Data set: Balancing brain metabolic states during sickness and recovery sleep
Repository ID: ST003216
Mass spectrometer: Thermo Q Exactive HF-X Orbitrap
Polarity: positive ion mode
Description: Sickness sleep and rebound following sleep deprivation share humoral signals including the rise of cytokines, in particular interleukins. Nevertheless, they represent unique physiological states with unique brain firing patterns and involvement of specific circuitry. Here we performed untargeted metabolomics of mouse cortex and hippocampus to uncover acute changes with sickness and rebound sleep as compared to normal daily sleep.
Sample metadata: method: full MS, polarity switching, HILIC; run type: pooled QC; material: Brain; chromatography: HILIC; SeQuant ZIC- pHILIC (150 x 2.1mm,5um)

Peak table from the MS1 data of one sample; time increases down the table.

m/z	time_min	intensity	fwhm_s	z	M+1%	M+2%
354.871	10.84	4.1e5	9	-	-	-
140.995	10.84	4.1e5	6	-	-	-
709.646	10.84	3.4e5	10	-	-	-
88.232	10.86	5.9e6	13	-	-	-
550.868	10.86	4.6e6	11	1	14	-
88.233	10.86	4.4e6	13	-	-	-
374.904	10.86	2.9e6	12	1	20	13
415.931	10.86	2.2e6	12	1	13	-
194.982	10.86	2.1e6	17	-	-	-
194.995	10.86	1.7e6	13	-	-	-
140.011	10.86	1.6e6	14	-	-	-
392.915	10.86	1.6e6	11	-	-	-
726.831	10.86	1.4e6	11	-	-	-
545.925	10.86	1.0e6	10	-	-	-
132.223	10.86	8.2e5	10	-	-	-
132.224	10.86	6.7e5	10	-	-	-
902.796	10.86	6.2e5	10	-	-	-
140.949	10.86	4.1e5	7	-	-	-
129.127	10.86	3.9e5	29	-	-	-
409.852	10.86	3.7e5	11	-	-	-
160.965	10.86	3.6e5	20	-	-	-
78.317	10.86	3.6e5	13	-	-	-
239.967	10.88	2.3e6	20	1	12	16
95.997	10.88	2.3e6	12	-	-	-
238.038	10.88	8.9e5	10	-	-	-
710.220	10.88	7.9e5	12	-	-	-
315.941	10.88	6.8e5	10	-	-	-
291.082	10.88	6.8e5	8	-	-	-
271.960	10.88	4.0e5	10	-	-	-
80.973	10.88	4.0e5	10	-	-	-
585.816	10.88	3.9e5	11	-	-	-
194.019	10.90	2.4e6	18	-	-	-
552.856	10.90	2.2e6	17	-	-	-
352.918	10.90	1.8e6	9	-	-	-
193.991	10.90	1.6e6	9	-	-	-
176.962	10.90	1.4e6	13	-	-	-
352.955	10.90	8.1e5	11	-	-	-
276.196	10.90	6.9e5	391	-	-	-
572.815	10.90	5.7e5	14	-	-	-
129.110	10.90	3.1e5	9	-	-	-
257.977	10.91	2.3e6	25	1	14	-
709.790	10.91	9.4e5	4	-	-	-
728.820	10.91	6.8e5	11	-	-	-
111.080	10.91	5.1e5	4	-	-	-
213.094	10.91	4.9e5	4	-	-	-
159.964	10.91	4.9e5	11	-	-	-
552.867	10.91	3.8e5	11	-	-	-
239.001	10.91	3.0e5	26	-	-	-
194.004	10.93	3.0e6	9	-	-	-
393.919	10.93	9.1e5	22	-	-	-
127.075	10.93	5.3e5	135	-	-	-
218.110	10.93	5.0e5	17	-	-	-
721.889	10.93	4.3e5	16	-	-	-
410.946	10.93	3.7e5	11	-	-	-
95.085	10.93	3.6e5	8	-	-	-
176.954	10.95	3.8e6	6	-	-	-
352.924	10.95	2.9e6	6	-	-	-
376.893	10.95	2.6e6	21	-	-	-
193.993	10.95	2.5e6	17	-	-	-
613.159	10.95	1.3e6	8	-	-	-
308.081	10.95	9.0e5	7	-	-	-
111.117	10.95	7.0e5	6	-	-	-
277.103	10.95	5.3e5	7	-	-	-
882.831	10.95	4.3e5	16	-	-	-
176.967	10.97	5.2e6	6	-	-	-
355.284	10.97	3.5e5	25	-	-	-
152.128	10.99	1.9e6	499	-	-	-
176.979	10.99	1.9e6	9	-	-	-
194.007	10.99	7.4e5	10	-	-	-
352.958	10.99	6.6e5	17	-	-	-
109.076	10.99	6.3e5	13	-	-	-
904.784	10.99	3.8e5	12	-	-	-
235.169	10.99	3.3e5	22	-	-	-
172.097	10.99	3.1e5	18	-	-	-
618.073	11.01	3.6e5	13	-	-	-
172.116	11.01	3.3e5	184	-	-	-
213.092	11.01	2.8e5	31	-	-	-
126.102	11.03	2.3e6	13	-	-	-
165.113	11.03	3.3e5	6	-	-	-
165.088	11.03	3.3e5	23	-	-	-
101.071	11.03	2.6e5	73	-	-	-
176.289	11.04	5.9e5	7	-	-	-
260.197	11.06	2.6e6	11	1	15	-
263.087	11.06	1.1e6	9	-	-	-
709.646	11.06	6.9e5	6	-	-	-
373.552	11.06	3.9e5	8	-	-	-
245.077	11.06	3.6e5	7	-	-	-
171.149	11.06	3.1e5	12	-	-	-
104.071	11.08	4.8e6	25	1	6	-
352.879	11.08	8.2e5	11	-	-	-
135.080	11.08	3.8e5	9	-	-	-
185.117	11.08	3.2e5	18	-	-	-
104.107	11.10	2.5e6	3	-	-	-
249.072	11.10	4.8e5	8	-	-	-
213.095	11.10	4.0e5	12	-	-	-
284.294	11.10	2.8e5	6	-	-	-
709.933	11.12	8.7e5	28	-	-	-
659.747	11.12	8.3e5	7	-	-	-
123.040	11.12	4.0e5	302	-	-	-
102.055	11.12	3.0e5	12	-	-	-
348.070	11.12	2.8e5	19	-	-	-
176.990	11.14	3.1e6	12	-	-	-
207.124	11.14	3.1e5	16	-	-	-
235.966	11.16	6.3e5	294	-	-	-
104.071	11.17	5.4e6	13	-	-	-
194.013	11.17	3.0e5	25	-	-	-
90.055	11.17	2.7e5	40	-	-	-
176.952	11.19	2.5e6	20	-	-	-
188.115	11.19	1.1e6	10	-	-	-
375.223	11.19	3.7e5	8	-	-	-
205.155	11.21	1.1e6	12	-	-	-
74.096	11.21	6.6e5	59	-	-	-
714.559	11.21	4.2e5	17	-	-	-
612.764	11.21	3.7e5	8	-	-	-
714.641	11.21	3.6e5	9	-	-	-
176.929	11.23	4.5e5	36	-	-	-
659.900	11.23	4.4e5	6	-	-	-
612.623	11.23	4.0e5	8	-	-	-
212.121	11.23	3.4e5	34	-	-	-
98.984	11.25	3.7e6	11	-	-	-
709.934	11.25	5.9e5	8	-	-	-
212.089	11.25	5.0e5	28	-	-	-
259.021	11.25	4.0e5	7	-	-	-
239.106	11.25	2.6e5	42	-	-	-
193.993	11.27	1.1e6	28	-	-	-
352.922	11.27	9.7e5	57	-	-	-
105.104	11.27	6.5e5	7	-	-	-
212.101	11.27	4.9e5	19	-	-	-
710.363	11.27	4.3e5	18	-	-	-
391.284	11.27	4.0e5	87	-	-	-
148.097	11.29	4.6e5	20	-	-	-
710.506	11.29	3.2e5	8	-	-	-
212.071	11.29	2.7e5	21	-	-	-
444.031	11.31	1.2e6	10	-	-	-
176.978	11.31	9.7e5	6	-	-	-
621.693	11.31	5.1e5	7	-	-	-
259.966	11.31	4.9e5	41	-	-	-
621.568	11.31	3.9e5	11	-	-	-
619.995	11.31	3.2e5	7	-	-	-
122.096	11.31	2.8e5	61	-	-	-
659.824	11.32	8.0e5	8	-	-	-
714.474	11.32	3.9e5	15	-	-	-
280.162	11.32	3.7e5	152	-	-	-
354.914	11.32	3.4e5	27	-	-	-
714.892	11.32	3.1e5	13	-	-	-
98.984	11.38	2.7e6	7	-	-	-
544.457	11.38	3.8e5	30	1	38	-
659.669	11.38	3.7e5	10	-	-	-
709.647	11.38	3.2e5	9	-	-	-
104.116	11.40	1.1e6	8	-	-	-
95.997	11.40	5.2e5	28	-	-	-
195.088	11.40	4.0e5	296	-	-	-
129.018	11.42	1.3e6	8	-	-	-
139.003	11.42	1.0e6	9	-	-	-
193.994	11.42	8.7e5	17	-	-	-
352.925	11.42	7.7e5	37	-	-	-
111.008	11.42	4.5e5	8	-	-	-
659.747	11.42	3.5e5	11	-	-	-
659.591	11.42	2.7e5	23	-	-	-
104.071	11.44	5.3e6	6	-	-	-
176.989	11.44	1.2e6	8	-	-	-
195.977	11.44	6.5e5	36	-	-	-
147.029	11.44	5.9e5	9	-	-	-
193.034	11.44	3.8e5	9	-	-	-
178.950	11.44	2.7e5	44	-	-	-
157.013	11.44	2.6e5	10	-	-	-
194.003	11.45	9.2e5	35	-	-	-
265.111	11.47	5.6e5	17	-	-	-
212.090	11.47	5.0e5	30	-	-	-
414.862	11.47	4.0e5	43	-	-	-
196.080	11.47	2.6e5	21	-	-	-
714.641	11.49	6.6e5	6	-	-	-
779.425	11.49	3.3e5	6	-	-	-
122.071	11.49	2.6e5	12	-	-	-
313.175	11.49	2.6e5	43	-	-	-
406.145	11.51	4.2e5	9	-	-	-
614.772	11.53	4.1e5	12	-	-	-
516.967	11.55	9.9e5	9	-	-	-
127.039	11.55	3.1e5	11	-	-	-
98.984	11.57	2.6e6	20	-	-	-
341.003	11.57	2.4e6	9	1	7	-
124.097	11.57	2.3e6	69	-	-	-
176.990	11.57	1.4e6	6	-	-	-
692.930	11.57	4.3e5	9	-	-	-
119.085	11.57	3.8e5	50	-	-	-
224.076	11.57	3.3e5	10	-	-	-
198.097	11.57	2.9e5	38	-	-	-
176.967	11.58	1.8e6	30	-	-	-
306.075	11.58	2.9e5	13	-	-	-
104.071	11.60	5.8e6	13	-	-	-
122.081	11.60	3.2e6	13	-	-	-
333.940	11.60	7.8e5	10	-	-	-
492.877	11.60	3.3e5	10	-	-	-
668.841	11.60	2.7e5	7	-	-	-
212.090	11.62	4.8e5	10	-	-	-
212.070	11.62	4.1e5	87	-	-	-
124.087	11.64	2.5e6	12	-	-	-
176.992	11.64	9.4e5	8	-	-	-
316.914	11.64	5.1e5	10	-	-	-
176.985	11.64	3.5e5	7	-	-	-
